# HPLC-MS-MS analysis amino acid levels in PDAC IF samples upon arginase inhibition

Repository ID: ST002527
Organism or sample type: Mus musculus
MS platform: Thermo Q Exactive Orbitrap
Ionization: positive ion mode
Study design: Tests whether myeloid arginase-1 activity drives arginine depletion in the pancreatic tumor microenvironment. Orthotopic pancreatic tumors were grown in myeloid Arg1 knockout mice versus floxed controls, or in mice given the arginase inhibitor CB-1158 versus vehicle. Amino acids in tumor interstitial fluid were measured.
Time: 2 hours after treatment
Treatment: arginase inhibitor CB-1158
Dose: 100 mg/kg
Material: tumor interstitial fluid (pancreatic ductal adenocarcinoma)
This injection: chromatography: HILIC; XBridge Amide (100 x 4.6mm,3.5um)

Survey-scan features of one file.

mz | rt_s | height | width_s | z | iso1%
286.8677 | 620 | 3.9e4 | 10 | - | -
123.0843 | 620 | 3.5e4 | 86 | - | -
160.9011 | 621 | 4.8e5 | 42 | - | -
188.1754 | 621 | 1.9e5 | 114 | - | -
283.9665 | 621 | 1.6e5 | 28 | - | -
327.0086 | 621 | 1.4e5 | 28 | - | -
184.9196 | 621 | 1.1e5 | 21 | - | -
243.9484 | 621 | 1.1e5 | 19 | - | -
348.9904 | 621 | 9.2e4 | 25 | - | -
202.8857 | 621 | 7.8e4 | 19 | - | -
162.8992 | 621 | 6.3e4 | 33 | - | -
281.9041 | 621 | 4.7e4 | 25 | - | -
263.9382 | 623 | 5.9e4 | 18 | - | -
203.9619 | 623 | 5.8e4 | 36 | - | -
305.1565 | 623 | 4.3e4 | 45 | - | -
96.9217 | 624 | 4.6e5 | 54 | - | -
223.9458 | 624 | 4.1e5 | 29 | - | -
280.0909 | 624 | 2.2e5 | 9 | - | -
148.0601 | 624 | 1.9e5 | 42 | - | -
258.1097 | 624 | 1.6e5 | 6 | - | -
126.0219 | 624 | 1.6e5 | 9 | - | -
98.9186 | 624 | 1.5e5 | 31 | - | -
181.1195 | 624 | 1.0e5 | 25 | - | -
147.0759 | 624 | 9.5e4 | 9 | - | -
298.1365 | 624 | 5.2e4 | 21 | - | -
432.2371 | 624 | 5.0e4 | 82 | - | -
278.8802 | 624 | 4.1e4 | 30 | - | -
240.0152 | 624 | 4.0e4 | 44 | - | -
137.0708 | 624 | 4.0e4 | 79 | - | -
300.8623 | 624 | 3.8e4 | 24 | - | -
158.9218 | 626 | 3.8e5 | 86 | - | -
146.9800 | 626 | 1.1e5 | 38 | - | -
144.0303 | 626 | 9.2e4 | 43 | - | -
205.1180 | 626 | 7.1e4 | 12 | - | -
143.1177 | 626 | 4.0e4 | 21 | - | -
223.0743 | 626 | 4.0e4 | 19 | - | -
240.9992 | 626 | 3.8e4 | 67 | - | -
280.9533 | 626 | 3.4e4 | 15 | - | -
318.9471 | 626 | 3.4e4 | 27 | - | -
201.9639 | 627 | 8.6e5 | 42 | - | -
276.1549 | 627 | 1.3e5 | 30 | - | -
337.8980 | 627 | 1.3e5 | 12 | - | -
145.0969 | 627 | 9.3e4 | 127 | - | -
142.0206 | 627 | 8.0e4 | 15 | - | -
359.8796 | 627 | 5.1e4 | 11 | - | -
364.9644 | 627 | 4.8e4 | 18 | - | -
142.0337 | 627 | 3.8e4 | 41 | - | -
200.8937 | 627 | 3.5e4 | 27 | - | -
364.8353 | 629 | 3.6e4 | 8 | - | -
354.9248 | 630 | 8.1e4 | 13 | - | -
142.0309 | 630 | 6.2e4 | 42 | - | -
170.0573 | 630 | 4.6e4 | 30 | - | -
342.8536 | 630 | 4.0e4 | 9 | - | -
187.1550 | 632 | 6.6e4 | 21 | - | -
181.9803 | 632 | 4.4e4 | 48 | - | -
173.0210 | 632 | 3.4e4 | 79 | - | -
305.0267 | 633 | 2.0e5 | 25 | - | -
217.1043 | 633 | 1.1e5 | 96 | - | -
196.8775 | 633 | 9.4e4 | 82 | - | -
259.9225 | 633 | 5.7e4 | 25 | - | -
123.0551 | 635 | 8.5e5 | 121 | - | -
165.0878 | 635 | 4.4e5 | 77 | - | -
156.0765 | 635 | 3.4e5 | 74 | - | -
283.0449 | 635 | 2.6e5 | 27 | - | -
278.9549 | 635 | 2.1e5 | 75 | - | -
348.0692 | 635 | 8.0e4 | 51 | - | -
261.1305 | 635 | 7.6e4 | 71 | - | -
321.9223 | 635 | 7.4e4 | 30 | - | -
415.2104 | 635 | 7.1e4 | 93 | - | -
239.9197 | 635 | 7.0e4 | 42 | - | -
261.9762 | 635 | 5.7e4 | 30 | - | -
342.9827 | 635 | 5.4e4 | 33 | - | -
120.0805 | 635 | 4.3e4 | 105 | - | -
179.9821 | 636 | 5.8e5 | 56 | - | -
281.0206 | 636 | 9.0e4 | 68 | - | -
142.0206 | 636 | 8.1e4 | 50 | - | -
142.0216 | 636 | 7.1e4 | 27 | - | -
243.0989 | 636 | 5.7e4 | 98 | - | -
143.0234 | 636 | 4.2e4 | 33 | - | -
304.1608 | 636 | 3.7e4 | 17 | - | -
321.0005 | 636 | 3.5e4 | 29 | - | -
75.0570 | 638 | 3.5e5 | 97 | - | -
217.9378 | 638 | 1.2e5 | 65 | - | -
142.0320 | 638 | 7.6e4 | 51 | - | -
198.0886 | 638 | 6.5e4 | 51 | - | -
117.0842 | 638 | 6.4e4 | 101 | - | -
299.9404 | 638 | 6.2e4 | 42 | - | -
259.9605 | 638 | 5.5e4 | 79 | - | -
303.0023 | 638 | 4.5e4 | 22 | - | -
258.2365 | 638 | 4.2e4 | 149 | - | -
197.9605 | 638 | 3.6e4 | 67 | - | -
139.1225 | 638 | 3.6e4 | 21 | - | -
420.3181 | 638 | 3.4e4 | 14 | - | -
369.0554 | 639 | 5.3e4 | 41 | - | -
227.1749 | 639 | 3.8e4 | 80 | - | -
325.0917 | 647 | 1.7e5 | 56 | - | -
184.0642 | 647 | 1.4e5 | 18 | - | -
347.0735 | 647 | 1.3e5 | 50 | - | -
262.1395 | 647 | 3.8e4 | 17 | - | -
244.0108 | 648 | 2.2e5 | 58 | - | -
228.0368 | 650 | 4.2e5 | 26 | - | -
226.9873 | 650 | 2.6e5 | 9 | - | -
162.1122 | 650 | 2.6e5 | 53 | - | -
300.9456 | 650 | 2.1e5 | 6 | - | -
288.0578 | 650 | 1.9e5 | 27 | - | -
242.9615 | 650 | 1.9e5 | 6 | - | -
132.0767 | 650 | 1.8e5 | 6 | - | -
160.1330 | 650 | 1.6e5 | 63 | - | -
310.0395 | 650 | 1.5e5 | 6 | - | -
326.0133 | 650 | 1.3e5 | 46 | - | -
126.0217 | 650 | 1.2e5 | 5 | - | -
130.0497 | 650 | 9.7e4 | 85 | - | -
204.1226 | 650 | 9.0e4 | 18 | - | -
264.0134 | 650 | 8.0e4 | 55 | - | -
285.9951 | 650 | 4.9e4 | 20 | - | -
184.0608 | 650 | 4.8e4 | 70 | - | -
268.0292 | 650 | 4.1e4 | 15 | - | -
83.0628 | 650 | 3.7e4 | 55 | - | -
341.9870 | 653 | 6.7e4 | 64 | - | -
363.0478 | 653 | 3.6e4 | 49 | - | -
385.0294 | 653 | 3.5e4 | 61 | - | -
268.9981 | 658 | 4.3e5 | 6 | - | -
176.1390 | 658 | 5.0e4 | 67 | - | -
141.1021 | 658 | 4.7e4 | 105 | - | -
304.0315 | 659 | 1.2e5 | 64 | - | -
242.6416 | 659 | 8.8e4 | 17 | - | -
301.9689 | 659 | 3.6e4 | 61 | - | -
484.2751 | 659 | 3.3e4 | 15 | - | -
147.0781 | 661 | 9.8e4 | 51 | - | -
184.0841 | 661 | 7.4e4 | 64 | - | -
434.3114 | 664 | 3.8e4 | 20 | - | -
147.0782 | 665 | 1.1e5 | 17 | - | -
282.0409 | 665 | 9.6e4 | 55 | - | -
142.0859 | 665 | 4.3e4 | 92 | - | -
127.1228 | 667 | 2.2e5 | 67 | - | -
184.0797 | 667 | 1.3e5 | 62 | - | -
399.1435 | 668 | 1.8e5 | 30 | - | -
364.0433 | 668 | 5.0e4 | 50 | - | -
294.9288 | 668 | 4.3e4 | 71 | - | -
139.1227 | 668 | 4.2e4 | 74 | - | -
473.2635 | 668 | 3.7e4 | 52 | - | -
184.1646 | 668 | 3.7e4 | 68 | - | -
184.0456 | 670 | 6.7e4 | 38 | - | -
259.9848 | 670 | 5.1e4 | 58 | - | -
279.0048 | 670 | 5.0e4 | 58 | - | -
184.0647 | 671 | 1.9e5 | 64 | - | -
164.0737 | 671 | 1.9e5 | 27 | - | -
186.0770 | 671 | 1.8e5 | 76 | - | -
185.0704 | 671 | 7.9e4 | 70 | - | -
199.0008 | 671 | 7.5e4 | 164 | - | -
176.8750 | 671 | 5.0e4 | 80 | - | -
184.1016 | 671 | 3.9e4 | 50 | - | -
184.0866 | 671 | 3.7e4 | 58 | - | -
159.0914 | 671 | 3.3e4 | 83 | - | -
179.9943 | 673 | 4.4e4 | 80 | - | -
389.1204 | 673 | 4.3e4 | 52 | - | -
168.1227 | 673 | 3.8e4 | 94 | - | -
98.9748 | 673 | 3.7e4 | 94 | - | -
182.0253 | 673 | 3.4e4 | 71 | - | -
279.9874 | 674 | 6.8e4 | 59 | - | -
124.9996 | 676 | 4.7e4 | 59 | - | -
140.0017 | 677 | 5.1e5 | 198 | 1 | 5
153.0899 | 679 | 2.8e5 | 70 | - | -
117.1133 | 679 | 2.4e5 | 59 | - | -
237.9785 | 679 | 2.2e5 | 80 | - | -
367.1385 | 679 | 1.5e5 | 49 | - | -
323.0673 | 679 | 7.8e4 | 56 | - | -
242.1260 | 679 | 7.5e4 | 55 | - | -
351.1574 | 679 | 4.1e4 | 64 | - | -
149.0706 | 679 | 4.0e4 | 92 | - | -
422.1946 | 679 | 3.3e4 | 46 | - | -
262.0503 | 680 | 1.0e5 | 43 | - | -
279.6856 | 680 | 7.4e4 | 24 | - | -
172.1190 | 680 | 5.6e4 | 74 | - | -
395.1948 | 680 | 3.9e4 | 37 | - | -
207.1237 | 680 | 3.6e4 | 74 | - | -
123.0551 | 683 | 7.9e5 | 15 | - | -
324.1578 | 683 | 4.3e4 | 59 | - | -
344.2271 | 683 | 3.5e4 | 56 | - | -
286.2484 | 685 | 1.7e5 | 79 | - | -
155.0869 | 685 | 8.9e4 | 67 | - | -
247.2092 | 686 | 4.1e4 | 92 | - | -
149.1283 | 688 | 3.4e5 | 17 | - | -
184.0663 | 688 | 1.7e5 | 47 | - | -
434.8912 | 688 | 8.9e4 | 12 | - | -
218.9838 | 688 | 6.2e4 | 56 | - | -
221.1491 | 688 | 3.3e4 | 12 | - | -
417.8643 | 690 | 4.2e4 | 11 | - | -
225.1319 | 691 | 3.6e4 | 26 | - | -
302.2432 | 694 | 4.4e4 | 62 | - | -
138.1155 | 700 | 3.3e4 | 15 | - | -
121.0810 | 702 | 4.9e5 | 5 | - | -
121.0872 | 702 | 2.0e5 | 6 | - | -
203.1399 | 702 | 3.5e4 | 21 | - | -
60.0446 | 703 | 8.7e5 | 133 | - | -
363.0465 | 703 | 3.8e4 | 18 | - | -
83.0629 | 703 | 3.5e4 | 24 | - | -
140.0868 | 705 | 1.3e5 | 12 | - | -
204.1471 | 705 | 8.6e4 | 12 | - | -
301.1515 | 705 | 6.3e4 | 21 | - | -
260.0576 | 705 | 6.1e4 | 40 | - | -
255.0577 | 705 | 5.2e4 | 56 | - | -
170.1176 | 705 | 3.7e4 | 38 | - | -
122.0681 | 706 | 7.8e4 | 19 | - | -
303.1082 | 706 | 6.8e4 | 25 | - | -
168.1389 | 706 | 6.1e4 | 35 | - | -
140.0707 | 706 | 5.9e4 | 19 | - | -
341.0640 | 706 | 5.8e4 | 15 | - | -
320.0042 | 706 | 5.5e4 | 33 | - | -
260.0664 | 706 | 4.5e4 | 21 | - | -
143.0814 | 706 | 4.2e4 | 95 | - | -
317.0576 | 706 | 3.7e4 | 35 | - | -
240.0379 | 706 | 3.6e4 | 21 | - | -
256.0120 | 706 | 3.3e4 | 12 | - | -
133.1332 | 708 | 1.9e5 | 21 | - | -
282.0482 | 708 | 9.0e4 | 16 | - | -
383.1110 | 708 | 4.7e4 | 22 | - | -
125.1071 | 708 | 4.7e4 | 110 | - | -
155.0786 | 708 | 4.6e4 | 9 | - | -
210.2666 | 708 | 4.4e4 | 61 | - | -
421.1489 | 708 | 4.2e4 | 19 | - | -
322.1689 | 708 | 3.7e4 | 15 | - | -
419.0864 | 708 | 3.5e4 | 12 | - | -
122.1004 | 709 | 1.5e5 | 13 | - | -
273.9779 | 709 | 5.5e4 | 34 | - | -
164.1278 | 709 | 3.7e4 | 35 | - | -
162.0896 | 711 | 6.0e5 | 28 | - | -
339.1457 | 711 | 1.4e5 | 25 | - | -
122.1211 | 711 | 6.4e4 | 21 | - | -
139.0989 | 711 | 6.2e4 | 10 | - | -
180.0617 | 711 | 6.2e4 | 25 | - | -
166.0974 | 711 | 5.5e4 | 68 | - | -
212.1602 | 711 | 5.1e4 | 21 | - | -
184.1803 | 711 | 4.8e4 | 111 | - | -
275.9754 | 711 | 3.4e4 | 9 | - | -
140.1445 | 711 | 3.4e4 | 6 | - | -
189.1342 | 712 | 8.2e5 | 27 | 1 | 8
142.1119 | 712 | 7.8e5 | 32 | - | -
323.1729 | 712 | 5.8e5 | 26 | - | -
122.0797 | 712 | 5.1e5 | 16 | - | -
122.0931 | 712 | 2.2e5 | 29 | - | -
140.0951 | 712 | 1.9e5 | 9 | - | -
122.1337 | 712 | 1.3e5 | 12 | - | -
399.1665 | 712 | 8.3e4 | 22 | - | -
375.1221 | 712 | 8.2e4 | 24 | - | -
359.1483 | 712 | 5.5e4 | 25 | - | -
202.0436 | 712 | 5.4e4 | 31 | - | -
93.0649 | 712 | 4.5e4 | 82 | - | -
169.0970 | 712 | 4.1e4 | 102 | - | -
345.0771 | 712 | 3.8e4 | 40 | - | -
140.1001 | 714 | 6.9e5 | 15 | - | -
279.1020 | 714 | 6.5e5 | 35 | - | -
140.1679 | 714 | 3.2e5 | 7 | - | -
133.1050 | 714 | 2.6e5 | 18 | - | -
140.0985 | 714 | 2.3e5 | 15 | - | -
122.0780 | 714 | 2.0e5 | 18 | - | -
272.1974 | 714 | 1.2e5 | 24 | - | -
260.1076 | 714 | 1.2e5 | 35 | - | -
377.1756 | 714 | 7.6e4 | 26 | - | -
478.2373 | 714 | 7.0e4 | 18 | - | -
177.0604 | 714 | 6.3e4 | 31 | - | -
377.1013 | 714 | 6.2e4 | 15 | - | -
170.0923 | 714 | 5.9e4 | 31 | - | -
171.0527 | 714 | 5.3e4 | 19 | - | -
122.1461 | 714 | 5.2e4 | 10 | - | -
175.1439 | 714 | 4.9e4 | 27 | - | -
436.2527 | 714 | 4.6e4 | 37 | - | -
181.0967 | 714 | 3.4e4 | 91 | - | -
218.0176 | 714 | 3.3e4 | 16 | - | -
138.0913 | 714 | 3.3e4 | 89 | - | -
178.0636 | 715 | 7.6e5 | 28 | - | -
456.2554 | 715 | 1.9e5 | 16 | - | -
198.1608 | 715 | 1.8e5 | 37 | - | -
199.1425 | 715 | 1.6e5 | 25 | - | -
361.1279 | 715 | 1.1e5 | 24 | - | -
104.0867 | 715 | 8.9e4 | 37 | - | -
77.0912 | 715 | 6.9e4 | 36 | - | -
140.8818 | 715 | 5.9e4 | 18 | - | -
192.1420 | 715 | 5.5e4 | 28 | - | -
339.1364 | 715 | 4.0e4 | 6 | - | -
156.1130 | 715 | 3.9e4 | 16 | - | -
120.0556 | 715 | 3.9e4 | 116 | - | -
272.0914 | 715 | 3.5e4 | 22 | - | -
278.2114 | 715 | 3.3e4 | 10 | - | -
121.0940 | 717 | 8.6e5 | 15 | - | -
200.0455 | 717 | 7.1e5 | 25 | - | -
121.0873 | 717 | 5.1e5 | 32 | - | -
205.1543 | 717 | 2.6e5 | 32 | - | -
281.1265 | 717 | 1.9e5 | 26 | - | -
216.0194 | 717 | 1.7e5 | 31 | - | -
345.1540 | 717 | 1.2e5 | 22 | - | -
222.0981 | 717 | 1.2e5 | 26 | - | -
317.1548 | 717 | 1.2e5 | 25 | - | -
298.0219 | 717 | 9.9e4 | 28 | - | -
138.1014 | 717 | 9.1e4 | 26 | - | -
316.1616 | 717 | 6.5e4 | 19 | - | -
139.3384 | 717 | 6.2e4 | 16 | - | -
77.0269 | 717 | 6.0e4 | 25 | - | -
129.0545 | 717 | 5.1e4 | 194 | - | -
93.0990 | 717 | 4.8e4 | 37 | - | -
183.1125 | 717 | 4.7e4 | 29 | - | -
321.1299 | 717 | 4.3e4 | 15 | - | -
157.1695 | 717 | 4.3e4 | 25 | - | -
397.1045 | 717 | 4.1e4 | 18 | - | -
301.0839 | 717 | 4.1e4 | 25 | - | -
449.2440 | 717 | 4.0e4 | 15 | - | -
166.0511 | 717 | 3.7e4 | 102 | - | -
437.1227 | 717 | 3.5e4 | 15 | - | -
298.0963 | 718 | 8.0e4 | 25 | - | -
278.2046 | 718 | 7.6e4 | 19 | - | -
428.2854 | 718 | 7.2e4 | 15 | - | -
276.0313 | 718 | 6.2e4 | 50 | - | -
258.0040 | 718 | 5.0e4 | 38 | - | -
320.0783 | 718 | 4.9e4 | 28 | - | -
353.1313 | 718 | 4.6e4 | 29 | - | -
87.0916 | 718 | 3.8e4 | 10 | - | -
122.0718 | 719 | 1.2e5 | 15 | - | -
140.1522 | 719 | 1.2e5 | 26 | - | -
301.1898 | 719 | 8.3e4 | 22 | - | -
140.0727 | 719 | 7.4e4 | 13 | - | -
140.0768 | 719 | 6.2e4 | 18 | - | -
214.6467 | 719 | 5.6e4 | 15 | - | -
140.1453 | 719 | 4.4e4 | 9 | - | -
137.0459 | 719 | 4.2e4 | 27 | - | -
142.1222 | 719 | 4.1e4 | 24 | - | -
276.0400 | 719 | 3.4e4 | 32 | - | -
247.1777 | 719 | 3.3e4 | 12 | - | -
121.0940 | 721 | 8.6e5 | 23 | - | -
140.0477 | 721 | 2.9e5 | 15 | - | -
141.1117 | 721 | 1.3e5 | 21 | - | -
134.0939 | 721 | 8.8e4 | 26 | - | -
193.0347 | 721 | 4.9e4 | 34 | - | -
138.1154 | 721 | 4.8e4 | 31 | - | -
191.1386 | 722 | 7.3e5 | 25 | - | -
140.1150 | 722 | 6.1e5 | 25 | - | -
140.1263 | 722 | 3.8e5 | 9 | - | -
140.1694 | 722 | 2.6e5 | 35 | - | -
122.0904 | 722 | 1.9e5 | 26 | - | -
238.0756 | 722 | 1.9e5 | 35 | - | -
140.0921 | 722 | 1.6e5 | 19 | - | -
147.1059 | 722 | 1.3e5 | 10 | - | -
140.1214 | 722 | 1.3e5 | 19 | - | -
122.1025 | 722 | 1.1e5 | 16 | - | -
163.1108 | 722 | 1.1e5 | 23 | - | -
175.1105 | 722 | 9.8e4 | 16 | - | -
140.1305 | 722 | 9.7e4 | 34 | - | -
122.1038 | 722 | 6.6e4 | 21 | - | -
159.1687 | 722 | 5.9e4 | 12 | - | -
122.1122 | 722 | 5.0e4 | 25 | - | -
260.1964 | 724 | 5.9e5 | 18 | 1 | 12
122.0880 | 724 | 4.2e5 | 20 | 1 | 11
185.1337 | 724 | 2.0e5 | 28 | - | -
122.1014 | 724 | 1.9e5 | 40 | - | -
74.0721 | 724 | 1.4e5 | 34 | - | -
404.2058 | 724 | 1.2e5 | 178 | 1 | 33
175.1251 | 724 | 9.6e4 | 28 | - | -
219.0811 | 724 | 7.8e4 | 28 | - | -
130.0970 | 724 | 7.7e4 | 13 | - | -
219.1222 | 724 | 7.2e4 | 16 | - | -
337.1455 | 724 | 5.5e4 | 98 | - | -
365.1560 | 724 | 4.7e4 | 22 | - | -
139.3412 | 724 | 4.4e4 | 10 | - | -
344.2266 | 724 | 3.7e4 | 13 | - | -
122.1345 | 725 | 1.1e5 | 26 | - | -
167.1032 | 725 | 1.1e5 | 31 | - | -
368.1916 | 725 | 7.8e4 | 23 | - | -
358.1825 | 725 | 5.2e4 | 34 | - | -
139.1230 | 725 | 5.2e4 | 20 | - | -
463.2597 | 725 | 4.9e4 | 16 | - | -
122.1469 | 725 | 4.4e4 | 34 | - | -
204.2200 | 725 | 3.5e4 | 57 | - | -
140.0897 | 727 | 2.2e5 | 23 | - | -
185.2198 | 727 | 5.4e4 | 34 | - | -
89.0911 | 727 | 4.4e4 | 7 | - | -
185.1179 | 728 | 2.2e5 | 16 | - | -
147.1175 | 728 | 1.6e5 | 34 | - | -
286.2129 | 728 | 1.4e5 | 25 | - | -
138.1052 | 728 | 1.4e5 | 29 | - | -
175.1266 | 728 | 1.3e5 | 28 | - | -
185.1380 | 728 | 1.2e5 | 33 | - | -
136.1000 | 728 | 1.2e5 | 31 | - | -
294.2270 | 728 | 6.1e4 | 31 | - | -
324.2270 | 728 | 4.9e4 | 20 | - | -
154.2153 | 728 | 4.4e4 | 41 | - | -
144.1378 | 728 | 4.2e4 | 27 | - | -
149.1196 | 728 | 3.7e4 | 28 | - | -
155.1333 | 730 | 1.1e5 | 10 | - | -
149.1166 | 730 | 1.0e5 | 28 | - | -
185.0343 | 730 | 5.6e4 | 31 | - | -
183.1201 | 730 | 4.2e4 | 15 | - | -
288.1311 | 730 | 3.3e4 | 18 | - | -
140.1274 | 731 | 2.1e5 | 18 | - | -
190.1562 | 731 | 8.9e4 | 22 | - | -
122.1346 | 731 | 7.1e4 | 15 | - | -
155.1183 | 731 | 6.8e4 | 22 | - | -
330.1772 | 731 | 6.4e4 | 34 | - | -
147.1023 | 731 | 5.7e4 | 24 | - | -
101.1072 | 731 | 4.7e4 | 31 | - | -
147.1330 | 731 | 4.3e4 | 19 | - | -
223.0827 | 733 | 3.9e5 | 35 | - | -
